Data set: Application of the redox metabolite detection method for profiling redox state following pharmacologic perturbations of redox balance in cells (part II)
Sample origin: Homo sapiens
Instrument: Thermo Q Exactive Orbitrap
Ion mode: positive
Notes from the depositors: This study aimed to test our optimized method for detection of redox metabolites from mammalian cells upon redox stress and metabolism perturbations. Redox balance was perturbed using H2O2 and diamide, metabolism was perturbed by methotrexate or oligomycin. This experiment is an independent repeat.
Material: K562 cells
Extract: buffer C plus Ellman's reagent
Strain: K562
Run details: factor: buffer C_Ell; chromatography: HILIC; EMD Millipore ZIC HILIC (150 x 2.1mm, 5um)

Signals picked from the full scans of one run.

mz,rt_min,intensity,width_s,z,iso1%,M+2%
74.096,0.09,4.5e7,16,-,-,-
74.096,0.34,3.2e7,24,-,-,-
74.096,0.74,2.2e7,27,-,-,-
130.159,0.84,4.6e6,52,-,-,-
139.123,0.84,3.2e6,48,-,-,-
157.134,0.86,2.1e6,50,-,-,-
74.096,1.12,2.2e7,9,-,-,-
74.096,1.19,1.9e7,9,-,-,-
74.096,1.41,1.9e7,11,-,-,-
339.289,1.59,3.2e6,6,-,-,-
577.518,1.59,2.5e6,9,1,38,-
838.557,1.59,1.6e6,9,-,-,-
750.537,1.63,2.9e6,19,1,44,-
748.523,1.63,2.7e6,11,1,64,-
902.392,1.63,2.5e6,9,-,-,-
724.525,1.63,2.5e6,21,1,65,26
885.366,1.63,2.3e6,6,1,46,-
931.428,1.63,2.1e6,6,-,-,-
764.521,1.63,1.8e6,15,1,61,-
790.536,1.63,1.8e6,9,1,41,-
722.508,1.63,1.6e6,11,1,47,-
880.585,1.63,1.3e6,11,1,48,-
740.520,1.63,1.3e6,15,-,-,-
854.567,1.63,1.2e6,15,1,66,-
742.535,1.63,1.1e6,15,-,-,-
603.533,1.63,1.1e6,9,-,-,-
786.598,1.66,1.6e8,19,1,46,-
758.567,1.66,8.9e7,17,1,47,-
391.283,1.66,3.6e7,11,1,27,-
436.341,1.66,3.5e7,9,1,28,4
808.583,1.66,3.2e7,15,1,51,-
784.583,1.66,2.7e7,17,1,43,-
782.567,1.66,2.6e7,15,1,53,-
806.567,1.66,2.3e7,13,1,53,-
834.598,1.66,1.8e7,13,1,55,-
832.583,1.66,1.5e7,11,1,51,-
810.597,1.66,1.4e7,17,1,47,-
780.552,1.66,1.0e7,15,1,48,-
149.023,1.66,7.8e6,11,1,12,-
772.582,1.66,6.5e6,17,1,49,-
756.552,1.66,6.1e6,17,1,38,-
792.587,1.66,5.9e6,15,1,49,-
794.603,1.66,5.8e6,15,1,39,23
744.552,1.66,5.2e6,23,-,-,-
87.399,1.66,5.2e6,15,-,-,-
718.536,1.66,4.7e6,21,1,44,-
768.587,1.66,4.7e6,17,1,51,-
464.373,1.66,4.5e6,9,1,30,-
815.633,1.66,4.1e6,23,-,-,-
766.571,1.66,3.9e6,17,1,51,-
84.619,1.66,3.9e6,21,-,-,-
770.603,1.66,3.7e6,19,1,43,-
84.285,1.66,3.0e6,17,-,-,-
766.535,1.66,2.8e6,17,1,55,-
742.573,1.66,2.5e6,17,-,-,-
610.182,1.66,2.5e6,9,-,-,-
716.521,1.66,2.2e6,21,1,50,-
87.511,1.66,2.2e6,19,-,-,-
84.283,1.66,2.1e6,17,-,-,-
818.604,1.66,2.1e6,13,1,52,-
792.551,1.66,2.0e6,17,1,54,-
804.553,1.66,2.0e6,13,1,49,-
820.618,1.66,1.8e6,15,1,40,-
684.201,1.66,1.7e6,9,-,-,-
862.629,1.66,1.7e6,15,1,45,-
611.184,1.66,1.7e6,9,-,-,-
87.509,1.66,1.7e6,19,-,-,-
790.574,1.66,1.7e6,13,1,59,-
279.158,1.66,1.5e6,11,-,-,-
856.583,1.66,1.5e6,13,1,64,-
860.614,1.66,1.4e6,11,-,-,-
768.550,1.66,1.3e6,19,1,59,-
612.180,1.66,1.3e6,6,-,-,-
84.396,1.66,1.3e6,17,-,-,-
685.203,1.66,1.3e6,6,-,-,-
778.537,1.66,1.2e6,15,1,48,-
798.597,1.66,1.2e6,15,1,69,-
364.342,1.66,1.2e6,17,-,-,-
830.567,1.66,1.1e6,15,-,-,-
408.368,1.66,1.1e6,15,-,-,-
468.389,1.66,1.0e6,13,-,-,-
764.556,1.66,1.0e6,17,1,40,-
760.583,1.70,3.3e8,21,1,48,12
732.552,1.70,1.4e8,19,1,44,-
744.589,1.70,1.2e7,23,-,-,-
704.521,1.70,1.2e7,17,1,51,-
730.537,1.70,1.1e7,15,1,41,-
746.568,1.70,9.4e6,21,1,50,17
812.614,1.70,6.4e6,19,1,46,-
84.620,1.70,5.2e6,19,-,-,-
81.394,1.70,5.1e6,15,-,-,-
772.619,1.70,5.1e6,21,-,-,-
774.597,1.70,4.6e6,21,1,42,8
716.557,1.70,4.5e6,19,1,50,-
81.393,1.70,3.6e6,15,-,-,-
87.398,1.70,3.5e6,6,-,-,-
776.579,1.70,3.0e6,17,1,46,21
720.551,1.70,2.4e6,21,-,-,-
81.506,1.70,2.0e6,19,-,-,-
489.356,1.70,2.0e6,13,-,-,-
754.535,1.70,1.8e6,17,1,34,-
81.504,1.70,1.5e6,19,-,-,-
78.504,1.70,1.2e6,21,-,-,-
84.732,1.70,1.1e6,19,-,-,-
706.536,1.74,3.7e7,21,1,44,11
718.572,1.74,1.4e7,21,1,47,-
84.508,1.74,1.1e7,15,-,-,-
84.507,1.74,9.0e6,8,-,-,-
678.505,1.74,7.6e6,19,1,44,11
690.541,1.74,3.2e6,19,1,40,-
816.640,1.74,1.3e6,26,-,-,-
760.640,1.74,1.3e6,19,-,-,-
840.644,1.74,1.2e6,19,1,50,-
664.526,1.74,1.1e6,19,1,44,-
788.611,1.77,3.3e7,21,1,38,10
734.564,1.77,2.6e7,21,1,32,8
746.604,1.77,2.3e7,23,1,46,14
393.285,1.77,1.6e7,15,1,25,-
449.348,1.77,9.0e6,15,1,30,-
701.557,1.77,8.6e6,17,1,40,-
814.630,1.77,8.1e6,23,-,-,-
421.316,1.77,7.7e6,15,1,25,-
745.592,1.77,5.9e6,21,-,-,-
376.258,1.77,5.5e6,13,1,25,-
692.557,1.77,5.0e6,21,1,40,-
184.073,1.77,2.4e6,23,-,-,-
675.542,1.77,2.3e6,17,1,37,-
745.556,1.77,2.3e6,23,-,-,-
800.613,1.77,1.7e6,19,-,-,-
304.175,1.77,1.7e6,11,-,-,-
785.648,1.77,1.2e6,34,-,-,-
689.557,1.77,1.2e6,19,-,-,-
703.573,1.81,3.1e7,21,1,44,11
442.036,1.81,1.6e7,11,1,16,8
720.587,1.81,5.6e6,23,1,40,12
470.068,1.81,3.7e6,13,1,23,-
773.622,1.81,2.6e6,19,1,53,26
811.665,1.81,1.8e6,32,1,58,-
729.590,1.81,1.3e6,17,-,-,-
474.009,1.81,1.2e6,8,-,-,-
332.206,1.81,9.9e5,11,-,-,-
78.174,1.81,9.8e5,21,-,-,-
84.509,1.84,1.0e7,15,-,-,-
522.355,1.84,9.6e6,17,1,26,-
428.021,1.84,4.5e6,11,1,22,-
813.682,1.84,1.9e6,43,-,-,-
731.604,1.84,1.6e6,34,-,-,-
585.269,1.84,1.5e6,11,1,46,-
480.308,1.84,1.4e6,15,1,26,-
438.297,1.84,1.4e6,17,-,-,-
550.386,1.84,1.0e6,11,-,-,-
524.371,1.88,9.3e6,15,1,28,7
345.274,1.88,2.6e6,11,1,22,-
288.289,1.88,2.1e6,21,1,19,-
480.344,1.88,1.2e6,17,-,-,-
496.339,1.91,1.8e7,19,1,29,-
482.324,1.91,1.9e6,19,-,-,-
482.360,1.91,1.8e6,21,-,-,-
454.292,1.91,1.1e6,13,-,-,-
371.326,1.95,1.7e6,19,1,26,-
113.060,1.95,1.7e6,13,-,-,-
217.107,1.95,1.2e6,8,-,-,-
380.189,1.98,2.3e6,13,-,-,-
494.323,1.98,1.6e6,19,-,-,-
161.042,1.98,1.5e6,8,-,-,-
149.060,1.98,1.3e6,15,-,-,-
380.163,2.02,3.8e8,13,1,20,4
335.105,2.02,3.6e8,11,1,18,4
160.043,2.02,2.2e8,8,1,7,5
176.070,2.02,8.8e7,11,1,11,-
114.037,2.02,1.3e7,8,1,5,-
408.194,2.02,1.0e7,13,1,20,6
352.132,2.02,9.9e6,8,1,14,3
357.087,2.02,7.7e6,8,1,17,-
691.185,2.02,4.9e6,8,1,40,-
307.110,2.02,3.5e6,8,1,19,-
189.069,2.02,2.5e6,8,-,-,-
669.203,2.02,1.1e6,13,1,36,-
432.280,2.05,1.1e6,11,-,-,-
309.126,2.09,2.2e7,9,1,16,4
74.096,2.09,1.6e7,49,-,-,-
343.295,2.09,9.3e6,13,1,19,-
388.253,2.09,1.7e6,11,-,-,-
344.227,2.16,2.5e6,9,-,-,-
135.101,2.16,1.4e6,11,-,-,-
300.201,2.20,2.2e6,9,-,-,-
315.263,2.20,1.5e6,11,1,20,-
283.174,2.20,1.3e6,9,-,-,-
124.087,2.23,6.4e6,32,1,6,-
239.148,2.23,5.4e6,6,-,-,-
192.159,2.23,5.0e6,11,1,13,-
352.132,2.23,2.5e6,9,-,-,-
121.068,2.23,2.3e6,9,-,-,-
180.102,2.23,1.7e6,9,-,-,-
284.206,2.23,1.5e6,6,-,-,-
256.175,2.23,1.2e6,6,-,-,-
573.237,2.27,9.9e6,9,1,33,7
528.180,2.27,7.6e6,9,1,30,-
353.116,2.27,2.2e6,9,-,-,-
184.060,2.27,1.1e6,11,-,-,-
